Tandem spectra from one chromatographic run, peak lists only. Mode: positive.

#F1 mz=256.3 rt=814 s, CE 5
{"mass": [256.3, 50.0, 181.1, 176.3, 256.3, 65.7, 86.0, 76.8, 231.3, 180.9],
 "intensity": [100, 96, 96, 92, 91, 74, 74, 71, 65, 64]}

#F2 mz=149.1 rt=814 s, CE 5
{"mass": [134.1, 99.6, 111.1, 149.1, 108.1, 149.1, 144.5, 88.3, 81.0, 111.1],
 "intensity": [100, 89, 57, 54, 49, 47, 40, 35, 25, 25]}

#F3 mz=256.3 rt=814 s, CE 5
{"mass": [256.3, 228.5, 175.0, 84.2, 69.0, 187.1, 146.0, 198.9, 141.1, 209.7],
 "intensity": [100, 33, 27, 19, 17, 16, 13, 13, 12, 12]}

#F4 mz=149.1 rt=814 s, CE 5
{"mass": [149.1, 122.1, 68.0, 149.3, 146.5, 110.1, 149.0, 135.0, 106.1, 112.1],
 "intensity": [100, 40, 31, 29, 26, 15, 15, 14, 13, 13]}

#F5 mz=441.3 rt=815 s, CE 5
{"mass": [431.8, 307.4, 441.3, 280.7, 125.5, 366.7, 233.7, 138.9, 128.8, 110.7],
 "intensity": [100, 48, 47, 45, 44, 38, 36, 36, 34, 34]}

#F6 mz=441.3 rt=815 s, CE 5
{"mass": [363.2, 406.6, 441.3, 188.4, 441.3, 258.1, 259.2, 337.3, 441.4, 207.0],
 "intensity": [100, 70, 70, 61, 47, 47, 42, 42, 41, 40]}

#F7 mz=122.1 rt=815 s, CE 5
{"mass": [122.1, 80.8, 64.8, 114.3, 51.6, 96.8, 105.1, 97.6, 77.4, 78.9],
 "intensity": [100, 96, 76, 57, 50, 42, 42, 35, 31, 31]}

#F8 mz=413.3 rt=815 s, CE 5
{"mass": [180.2, 134.4, 413.4, 413.2, 297.3, 181.9, 368.7, 197.3, 305.7, 314.8],
 "intensity": [100, 98, 98, 96, 94, 88, 83, 81, 81, 69]}

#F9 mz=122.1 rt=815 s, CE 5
{"mass": [122.1, 71.1, 122.1, 107.1, 92.1, 95.1],
 "intensity": [100, 43, 26, 24, 18, 14]}

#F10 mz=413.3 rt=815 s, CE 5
{"mass": [413.3, 397.4, 356.2, 169.2, 310.9, 307.6, 413.4, 297.8, 301.1, 258.2],
 "intensity": [100, 55, 51, 27, 27, 24, 22, 21, 21, 20]}

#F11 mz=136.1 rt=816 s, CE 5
{"mass": [50.6, 136.1, 74.0, 118.4, 54.1, 59.2, 117.7, 83.0, 75.5, 51.6],
 "intensity": [100, 83, 62, 61, 56, 47, 45, 44, 43, 43]}

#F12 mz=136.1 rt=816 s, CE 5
{"mass": [136.1, 110.1, 97.4, 94.1, 99.0, 121.1, 129.1, 69.0, 65.4, 109.9],
 "intensity": [100, 26, 26, 22, 20, 16, 16, 15, 14, 12]}

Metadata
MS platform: Waters SYNAPT G2-S
